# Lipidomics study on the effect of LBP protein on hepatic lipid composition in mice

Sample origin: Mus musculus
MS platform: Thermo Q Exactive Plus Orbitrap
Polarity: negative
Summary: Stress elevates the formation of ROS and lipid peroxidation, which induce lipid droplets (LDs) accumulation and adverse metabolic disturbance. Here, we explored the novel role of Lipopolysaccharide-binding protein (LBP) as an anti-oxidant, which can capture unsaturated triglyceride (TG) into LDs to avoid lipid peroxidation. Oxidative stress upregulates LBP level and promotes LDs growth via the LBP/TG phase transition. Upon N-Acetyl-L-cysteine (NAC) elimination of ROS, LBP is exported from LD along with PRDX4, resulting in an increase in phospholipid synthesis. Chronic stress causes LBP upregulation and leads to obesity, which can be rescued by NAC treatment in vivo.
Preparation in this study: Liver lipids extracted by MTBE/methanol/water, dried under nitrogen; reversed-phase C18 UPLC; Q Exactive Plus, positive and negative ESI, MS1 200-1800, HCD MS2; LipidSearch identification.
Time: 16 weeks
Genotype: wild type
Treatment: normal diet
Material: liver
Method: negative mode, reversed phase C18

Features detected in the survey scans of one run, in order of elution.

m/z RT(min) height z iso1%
514.383 2.79 4.8e4 - -
374.904 2.79 4.3e4 - -
435.891 2.79 3.8e4 - -
636.383 2.81 6.4e4 - -
487.364 2.81 5.8e4 - -
430.859 2.81 4.3e4 - -
436.875 2.83 6.5e4 - -
598.851 2.83 4.9e4 - -
497.393 2.85 1.1e5 1 38
642.359 2.85 4.8e4 - -
326.268 2.88 6.8e4 - -
720.442 2.88 6.8e4 - -
314.240 2.88 6.4e4 - -
390.868 2.88 6.3e4 - -
293.047 2.88 4.9e4 - -
299.000 2.88 4.8e4 - -
756.274 2.88 4.8e4 - -
232.913 2.88 4.5e4 - -
834.290 2.90 3.1e5 1 34
840.307 2.90 1.6e5 - -
694.304 2.90 1.3e5 - -
1159.706 2.90 9.6e4 1 68
680.371 2.90 9.5e4 - -
682.339 2.90 8.1e4 - -
762.291 2.90 7.9e4 - -
214.952 2.90 5.3e4 - -
824.261 2.90 4.9e4 - -
271.005 2.90 4.5e4 - -
652.380 2.90 4.5e4 - -
266.019 2.90 4.1e4 - -
816.346 2.90 3.9e4 - -
840.240 2.90 3.8e4 - -
612.385 2.92 2.6e5 1 34
1091.720 2.92 2.3e5 1 58
652.320 2.92 2.1e5 1 35
714.288 2.92 2.0e5 1 30
720.307 2.92 1.7e5 1 42
788.293 2.92 1.0e5 1 40
748.358 2.92 9.4e4 - -
493.239 2.92 8.9e4 - -
710.287 2.92 8.5e4 - -
713.281 2.92 7.9e4 - -
668.282 2.92 7.8e4 - -
918.250 2.92 7.3e4 - -
647.368 2.92 7.0e4 - -
856.280 2.92 6.9e4 - -
908.292 2.92 6.8e4 - -
696.301 2.92 5.8e4 - -
346.016 2.92 5.3e4 - -
215.986 2.92 5.1e4 - -
810.329 2.92 4.8e4 - -
258.950 2.92 4.7e4 - -
924.267 2.92 4.7e4 - -
219.984 2.92 4.5e4 - -
866.229 2.92 4.4e4 - -
626.317 2.94 2.6e5 1 28
620.321 2.94 2.1e5 1 38
902.277 2.94 1.3e5 1 43
736.271 2.94 1.1e5 - -
850.262 2.94 1.0e5 - -
585.350 2.94 8.7e4 - -
688.308 2.94 8.3e4 - -
781.268 2.94 7.4e4 - -
970.263 2.94 6.9e4 - -
778.273 2.94 6.8e4 - -
650.265 2.94 6.1e4 - -
849.255 2.94 6.0e4 - -
750.326 2.94 6.0e4 - -
804.258 2.94 5.8e4 - -
323.976 2.94 5.3e4 - -
872.246 2.94 5.1e4 - -
782.276 2.97 1.3e5 - -
367.103 2.97 7.4e4 - -
841.310 2.97 5.1e4 - -
344.133 2.97 4.4e4 - -
363.874 2.97 3.9e4 - -
230.954 2.99 2.8e5 - -
313.200 2.99 5.5e4 - -
666.395 3.01 9.0e4 1 47
579.387 3.01 8.7e4 - -
662.361 3.01 7.2e4 - -
1003.669 3.03 9.3e4 - -
299.221 3.03 5.0e4 - -
294.177 3.03 4.9e4 - -
271.117 3.06 5.0e4 - -
395.218 3.06 4.9e4 - -
257.210 3.06 4.0e4 - -
328.056 3.06 3.8e4 - -
684.268 3.08 3.5e5 1 26
564.268 3.08 1.5e5 - -
814.224 3.08 1.3e5 - -
592.320 3.08 1.1e5 - -
632.255 3.08 1.1e5 - -
606.252 3.08 1.0e5 - -
983.603 3.08 8.4e4 - -
626.236 3.08 8.2e4 - -
768.228 3.08 7.2e4 - -
674.239 3.08 7.1e4 - -
565.285 3.08 5.7e4 - -
693.215 3.08 4.8e4 - -
207.974 3.08 4.5e4 - -
660.307 3.08 4.3e4 - -
678.251 3.10 3.4e5 1 30
746.239 3.10 2.0e5 1 34
752.255 3.10 1.6e5 1 35
538.265 3.10 1.6e5 1 32
600.256 3.10 1.2e5 - -
961.621 3.10 1.0e5 1 46
578.274 3.10 9.7e4 - -
694.222 3.10 7.5e4 - -
820.243 3.10 7.4e4 - -
882.211 3.10 7.2e4 - -
594.287 3.10 6.4e4 - -
596.276 3.10 5.8e4 - -
527.356 3.10 4.5e4 - -
236.019 3.10 3.8e4 - -
580.231 3.12 1.3e5 - -
716.205 3.12 8.7e4 - -
625.229 3.12 7.8e4 - -
578.343 3.12 7.3e4 1 54
784.192 3.12 6.3e4 - -
690.223 3.12 5.2e4 - -
472.333 3.12 5.1e4 - -
222.048 3.12 4.5e4 - -
621.234 3.12 4.1e4 - -
846.163 3.12 3.7e4 - -
293.174 3.15 2.6e5 - -
648.218 3.15 1.2e5 1 26
583.253 3.15 7.2e4 - -
622.237 3.15 5.7e4 - -
762.208 3.15 5.7e4 - -
236.103 3.15 4.5e4 - -
830.194 3.15 4.4e4 - -
506.322 3.17 3.2e5 1 33
204.955 3.17 9.0e4 - -
215.024 3.17 5.0e4 - -
228.958 3.19 8.0e4 - -
429.874 3.19 4.2e4 - -
388.871 3.21 2.1e5 - -
472.831 3.21 1.6e5 - -
540.818 3.21 1.0e5 - -
586.816 3.21 7.2e4 - -
392.909 3.21 5.4e4 - -
264.871 3.21 4.6e4 - -
328.902 3.21 4.2e4 - -
318.905 3.21 4.1e4 - -
602.788 3.21 3.9e4 - -
214.950 3.23 5.3e4 - -
627.348 3.26 8.4e4 - -
484.913 3.28 4.4e4 - -
456.859 3.30 2.3e5 - -
336.856 3.30 1.9e5 - -
258.914 3.30 1.6e5 - -
410.862 3.30 6.5e4 - -
518.828 3.30 5.6e4 - -
446.828 3.30 4.9e4 - -
608.806 3.30 4.2e4 - -
322.885 3.30 4.1e4 - -
458.860 3.30 4.0e4 - -
319.887 3.30 3.8e4 - -
420.839 3.30 3.8e4 - -
371.218 3.33 3.9e4 - -
253.143 3.37 4.0e4 - -
692.447 3.39 7.6e4 1 46
342.245 3.42 1.5e5 - -
356.920 3.44 6.5e4 - -
343.247 3.46 8.8e4 - -
215.068 3.46 4.4e4 - -
294.883 3.46 4.3e4 - -
455.247 3.46 3.8e4 - -
582.375 3.48 1.9e5 1 40
554.379 3.48 8.6e4 1 31
465.188 3.55 4.3e4 - -
463.286 3.58 1.5e5 1 27
279.231 3.58 1.2e5 1 20
464.312 3.60 9.9e4 1 25
477.302 3.60 4.1e4 - -
313.273 3.62 8.7e4 - -
310.856 3.62 6.4e4 - -
494.322 3.71 1.1e5 1 26
466.327 3.71 8.1e4 - -
708.484 3.71 4.2e4 1 50
722.458 3.80 1.5e5 1 45
307.854 3.82 4.6e4 - -
522.867 3.82 3.8e4 - -
553.455 3.85 4.7e4 - -
214.992 3.85 4.4e4 - -
635.363 3.87 4.3e4 - -
669.276 3.91 4.5e4 - -
262.767 3.91 4.0e4 - -
232.913 3.98 5.5e4 - -
433.869 4.01 4.8e4 - -
702.808 4.01 4.2e4 - -
384.872 4.05 9.0e4 - -
214.950 4.05 4.6e4 - -
514.831 4.05 3.8e4 - -
361.887 4.07 6.6e4 - -
400.845 4.12 6.0e4 - -
731.233 4.14 4.2e4 - -
669.263 4.16 5.6e4 - -
